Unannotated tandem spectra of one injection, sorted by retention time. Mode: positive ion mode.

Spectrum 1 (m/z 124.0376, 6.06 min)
80.0458 58
81.0665 45
84.9588 52
99.9459 70
106.0253 43
108.0447 55
124.0367 999

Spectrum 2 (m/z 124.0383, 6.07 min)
84.9566 28
90.9457 25
117.9487 39
122.0220 37
124.0378 999

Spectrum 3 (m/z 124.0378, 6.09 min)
79.0179 32
80.0464 37
84.9587 79
107.0615 38
124.0386 999

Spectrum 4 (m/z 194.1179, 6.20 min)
76.9261 79
132.0049 70
132.9597 107
135.0423 146
135.1174 94
136.0484 82
152.9442 49
153.9476 55
170.9807 88
194.1184 999

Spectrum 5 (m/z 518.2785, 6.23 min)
355.2607 84
389.2691 93
395.2285 329
413.2348 667
431.2474 546
432.2525 115
447.2491 125
449.2564 429
450.2659 194
467.2710 379
477.2577 104
495.2585 999
496.2652 95
515.3124 81

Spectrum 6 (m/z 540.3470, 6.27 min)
119.0862 79
142.0250 999
149.1312 63
277.2182 62
279.2253 54
395.4700 51
399.3212 293
400.3370 133
405.2278 55
449.1607 50
509.2920 54
521.3400 77
523.4072 52
538.3376 94

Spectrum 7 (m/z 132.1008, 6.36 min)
86.0940 893
99.5138 40
132.1003 999

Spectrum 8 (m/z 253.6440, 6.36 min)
136.1207 353
137.1296 494
168.0783 435
169.0263 611
181.2151 411
211.0612 364
215.1223 576
224.1228 999
233.1296 670
239.1461 317
242.1232 388
244.8507 306
245.1363 294
249.0834 306

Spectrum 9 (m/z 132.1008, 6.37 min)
86.0943 988
87.0938 52
90.9473 22
97.0088 32
100.9838 22
112.0273 32
113.9605 40
120.0014 28
121.9648 27
122.0155 25
132.1012 999

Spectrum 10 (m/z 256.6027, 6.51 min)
135.0793 117
136.0462 92
143.0874 128
170.0752 157
176.0788 98
206.1186 128
207.0085 119
215.1257 185
224.1263 999
225.1270 147
231.0859 92
233.1014 117
233.1312 429
235.1164 90

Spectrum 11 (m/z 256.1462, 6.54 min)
93.0658 92
95.0825 109
157.1024 101
176.0732 69
183.0862 96
206.1144 154
215.1143 320
224.1247 915
233.1310 999
234.1318 92
235.7895 79
239.1480 116
242.1336 255
245.1410 313

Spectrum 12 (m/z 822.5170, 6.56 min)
119.0838 53
135.0806 25
415.2138 102
416.2134 37
432.2364 102
433.2460 32
437.1942 999
438.1964 156
819.5060 37
820.5167 20

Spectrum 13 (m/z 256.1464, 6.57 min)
83.0888 70
97.9663 70
167.0377 76
167.0756 117
170.0800 117
191.1046 83
197.1046 81
215.1225 272
224.1239 684
233.1303 999
235.8793 74
242.1361 160
245.1421 257
253.1192 72

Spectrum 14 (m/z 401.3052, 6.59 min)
119.0830 99
121.1014 179
135.1198 88
145.0989 146
149.1316 93
159.1165 172
161.1323 206
173.1310 108
221.1586 141
337.2511 219
355.2642 239
383.2937 999
384.3009 225
401.3069 517

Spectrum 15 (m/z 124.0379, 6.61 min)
123.0523 151
124.0384 999
124.0862 125

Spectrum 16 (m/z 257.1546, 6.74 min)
95.0843 202
127.0604 165
170.0733 156
177.0858 165
184.0953 266
186.0946 263
197.1028 162
216.1288 254
225.1315 956
234.1407 926
235.1399 177
239.1563 156
243.1367 358
246.1491 999

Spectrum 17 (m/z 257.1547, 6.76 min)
107.0838 133
109.0978 75
171.0864 73
184.0949 133
199.0620 87
204.1080 89
207.1200 126
216.1250 214
225.1331 533
234.1386 999
237.1427 333
243.1438 147
246.1474 654
255.1532 155

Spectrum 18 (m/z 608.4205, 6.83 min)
247.1677 77
357.2787 963
358.2827 265
395.2264 180
413.2368 366
414.2374 71
429.2336 62
431.2487 468
432.2501 129
449.2579 510
450.2617 98
467.2698 101
599.4161 83
608.4213 999

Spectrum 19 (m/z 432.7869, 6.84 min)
261.1848 64
357.2796 999
358.2831 250
395.2255 222
403.2695 321
403.7719 111
412.2742 791
412.7758 400
413.2370 463
414.2451 101
421.2793 614
421.7827 335
422.2797 90
431.2499 571

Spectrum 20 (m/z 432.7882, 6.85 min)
357.2798 808
358.2872 255
394.2667 81
395.2281 254
403.2694 357
403.7721 192
412.2752 999
412.7769 505
413.2398 426
414.2397 84
421.2810 632
421.7805 229
422.2828 148
431.2468 505

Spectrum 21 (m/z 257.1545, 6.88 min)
93.0681 89
184.0913 78
197.1006 92
198.1138 114
216.1242 209
224.1242 103
225.1333 930
231.0883 85
233.1286 410
234.1367 999
237.1419 335
243.1446 230
246.1483 993
255.1536 162

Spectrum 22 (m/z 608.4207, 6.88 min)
357.2797 957
358.2841 183
395.2279 206
413.2386 307
414.2418 118
429.2282 100
431.2478 409
432.2502 95
447.2445 156
449.2590 477
450.2586 96
467.2621 124
599.9091 107
608.4190 999

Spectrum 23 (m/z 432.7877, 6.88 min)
339.2660 131
357.2771 961
358.2877 211
395.2237 212
403.2722 336
403.7684 186
411.7662 125
412.2730 999
412.7739 400
413.2380 517
414.2387 128
421.2810 754
421.7790 257
431.2486 627

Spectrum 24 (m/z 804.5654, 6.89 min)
329.2473 81
357.2808 380
358.2834 115
410.3252 61
413.2664 378
414.2730 81
415.2826 999
416.2848 220
431.2498 51
433.2910 144
449.2585 86
608.4184 300
608.9250 193
609.4280 55

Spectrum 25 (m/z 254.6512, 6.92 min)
85.1018 179
107.0829 252
151.0412 156
163.0683 160
167.0653 183
171.0842 353
195.9464 183
203.0618 179
224.1213 321
225.1346 573
233.1307 156
234.1386 999
237.1503 458
251.0990 165

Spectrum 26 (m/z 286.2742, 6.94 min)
107.0846 661
136.9320 457
170.0763 762
191.1881 457
205.1325 542
240.1371 474
240.2630 474
241.2708 779
247.1273 576
254.1553 999
256.1290 576
263.1574 525
269.2811 508
275.1675 576

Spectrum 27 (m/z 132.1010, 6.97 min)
80.9893 45
86.0948 823
87.1005 55
113.9652 55
126.9960 48
132.0998 999

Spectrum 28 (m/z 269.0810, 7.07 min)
81.0655 75
95.0846 114
149.1323 72
166.0885 62
181.1235 75
195.1203 65
212.9929 80
216.1843 72
236.0963 98
240.0617 85
241.1120 57
251.2015 116
254.0566 67
269.0786 999

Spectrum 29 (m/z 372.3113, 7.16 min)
85.0264 290
106.0467 49
121.0987 41
122.0238 93
156.0976 55
161.1310 40
211.1987 41
215.1837 59
229.1936 56
268.2282 46
313.2327 50
357.2773 286
370.2487 90
372.3134 999

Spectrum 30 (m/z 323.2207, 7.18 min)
123.1163 60
132.0921 60
152.0412 50
154.1200 67
156.0754 52
179.1022 65
197.1931 65
225.1867 117
236.9022 56
268.0410 56
271.1347 71
281.1541 60
284.2693 60
323.2179 999

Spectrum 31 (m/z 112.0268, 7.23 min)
74.9677 94
97.0253 110
98.0184 94
99.0184 106
106.0280 94
107.0217 135
110.0167 122
112.0268 999

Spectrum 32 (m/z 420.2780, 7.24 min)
174.0611 99
187.1522 105
230.1455 97
263.1697 101
285.2448 733
286.2406 95
390.4798 85
400.2878 83
400.3233 107
402.2930 85
404.2350 103
418.2246 95
418.2589 117
420.2800 999

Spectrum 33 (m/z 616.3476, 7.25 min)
81.0674 39
142.0262 55
225.0166 52
286.0684 727
287.0729 195
313.2782 67
372.1787 40
453.2847 40
523.2294 44
532.3022 36
598.3282 65
599.3488 75
614.3215 38
616.3481 999

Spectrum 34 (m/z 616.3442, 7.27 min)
121.0998 64
188.0938 86
221.1548 75
243.0254 141
268.0600 68
286.0708 715
313.2700 275
399.7886 114
471.5371 75
598.3507 114
602.6354 68
611.2635 68
614.3273 95
616.3499 999

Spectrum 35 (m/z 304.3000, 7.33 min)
91.0519 169
95.0842 44
184.0489 99
184.0762 91
212.2394 201
213.2353 92
248.1504 44
249.0833 44
266.2898 95
273.1252 69
280.1521 61
285.3047 67
302.3063 66
304.3025 999

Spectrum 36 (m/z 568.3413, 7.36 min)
104.1055 239
124.9970 65
140.0670 35
165.9949 31
184.0743 413
258.1133 31
313.2817 31
507.2498 75
508.2434 29
550.3358 33
565.8908 33
566.2333 29
566.3259 205
568.3430 999

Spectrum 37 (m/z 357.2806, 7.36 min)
95.0830 202
173.0290 156
181.1280 156
189.1266 202
215.1730 156
221.1557 179
225.0516 156
247.1698 156
276.1930 170
315.1627 165
320.2835 238
335.2237 192
341.2553 280
357.2831 999

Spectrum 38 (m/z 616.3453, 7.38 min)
127.0405 44
188.0967 42
207.0028 61
243.0275 151
268.0518 65
286.0692 751
287.0683 46
313.2716 98
436.8016 38
523.2411 38
532.3052 43
535.2474 38
598.3352 58
616.3484 999

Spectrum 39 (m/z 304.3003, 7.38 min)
91.0366 82
91.0535 294
110.1025 95
165.1316 80
184.0504 78
212.2410 311
219.9938 102
254.0432 80
264.9983 78
283.1395 99
285.3036 76
289.2959 99
302.3030 110
304.3014 999

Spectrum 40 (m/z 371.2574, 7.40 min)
97.0574 76
107.0828 72
121.0998 54
143.0877 82
150.1006 57
175.1116 74
199.1442 70
235.1677 103
236.1709 100
335.2366 54
351.2414 55
369.2186 66
369.3537 54
371.2617 999

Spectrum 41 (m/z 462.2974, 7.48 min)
81.0669 53
95.0863 40
247.2436 35
251.1221 33
290.2875 165
308.2919 122
339.2189 42
388.2576 45
421.1402 35
444.2779 76
460.2383 43
460.3021 36
460.3634 39
462.3002 999

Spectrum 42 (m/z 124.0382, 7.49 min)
78.0322 32
101.0073 45
113.9544 36
115.9615 47
124.0370 999

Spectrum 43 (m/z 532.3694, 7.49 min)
131.0270 29
137.1307 27
189.1615 30
201.0701 171
202.0734 48
243.0880 52
248.0629 54
339.2885 33
513.3680 37
515.3585 27
529.2535 34
529.3535 32
530.3530 45
532.3691 999

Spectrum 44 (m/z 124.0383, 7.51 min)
80.0474 50
84.9563 57
103.0218 27
124.0382 999

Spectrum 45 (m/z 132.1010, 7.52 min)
86.0611 41
86.0946 999
87.1003 56
113.9601 109
132.1013 826

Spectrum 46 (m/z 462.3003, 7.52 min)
155.0129 74
171.1177 62
173.0217 79
223.1600 76
281.1931 72
290.2851 400
308.2951 151
388.2631 87
407.2884 69
424.2467 71
442.2536 79
445.3228 111
460.3282 64
462.3019 999

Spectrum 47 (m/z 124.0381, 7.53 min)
106.0256 64
124.0378 999

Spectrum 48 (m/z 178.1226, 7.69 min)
79.0516 83
84.9600 55
109.0754 89
119.0486 121
131.0002 66
137.0347 55
149.0121 69
158.9740 81
178.1252 999

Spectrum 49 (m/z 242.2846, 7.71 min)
99.1158 58
116.9787 49
156.9762 36
173.0914 60
175.0327 39
177.1669 43
179.1081 43
190.0783 77
203.0966 49
211.1061 64
213.0832 39
221.1528 60
235.0999 60
242.2852 999

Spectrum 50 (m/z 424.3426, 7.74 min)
83.0818 18
85.0269 114
119.0849 17
144.1006 51
153.1310 15
165.1614 21
167.1064 16
246.2329 16
260.1350 15
319.1927 16
362.6653 15
409.7708 14
422.2942 14
424.3441 999

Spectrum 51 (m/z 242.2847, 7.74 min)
87.0496 72
114.0633 40
176.9532 35
178.0414 35
200.1328 36
222.0062 23
223.1202 38
224.1222 76
229.2895 25
233.1238 20
242.2857 999

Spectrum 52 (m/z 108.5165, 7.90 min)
87.0025 999
92.0612 355
96.0075 333
98.0091 344

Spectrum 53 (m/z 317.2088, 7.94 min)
131.0841 93
135.1140 90
156.0738 83
175.1435 93
198.9725 86
233.0778 90
247.0928 86
272.1212 106
280.2880 83
297.2434 90
299.2468 83
315.3122 128
315.6612 112
317.2113 999

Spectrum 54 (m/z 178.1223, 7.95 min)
91.0518 77
119.0467 247
130.9994 71
133.0985 77
149.0121 64
151.0953 96
155.0284 45
155.9779 74
167.0172 61
173.0367 74
178.1238 999

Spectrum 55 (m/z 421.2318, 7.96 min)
93.0689 94
120.9622 76
133.0679 106
134.0266 76
165.0931 154
228.8855 83
282.2912 81
321.1416 214
360.2993 94
367.2035 110
383.3307 161
401.3022 106
419.3167 161
421.2353 999

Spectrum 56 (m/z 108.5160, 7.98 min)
96.0075 999
98.0086 192
99.9488 178

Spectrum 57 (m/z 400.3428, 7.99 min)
85.0259 190
86.0295 13
144.0993 19
199.0741 12
239.2384 10
277.1520 9
299.1590 21
339.2227 16
341.2679 55
342.2717 11
357.2355 13
382.3424 11
398.3066 11
400.3434 999

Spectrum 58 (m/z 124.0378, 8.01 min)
78.0306 49
82.0587 40
109.0395 55
113.9637 68
124.0379 999

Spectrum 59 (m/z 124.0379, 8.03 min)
84.9573 54
113.9607 44
124.0393 999

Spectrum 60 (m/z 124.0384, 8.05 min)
114.9603 49
124.0379 999

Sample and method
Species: Mus musculus
Acquired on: maXis
Preparation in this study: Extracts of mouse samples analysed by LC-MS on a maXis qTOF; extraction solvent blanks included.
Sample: genotype: Iga knockout; model: MUP-uPA
Data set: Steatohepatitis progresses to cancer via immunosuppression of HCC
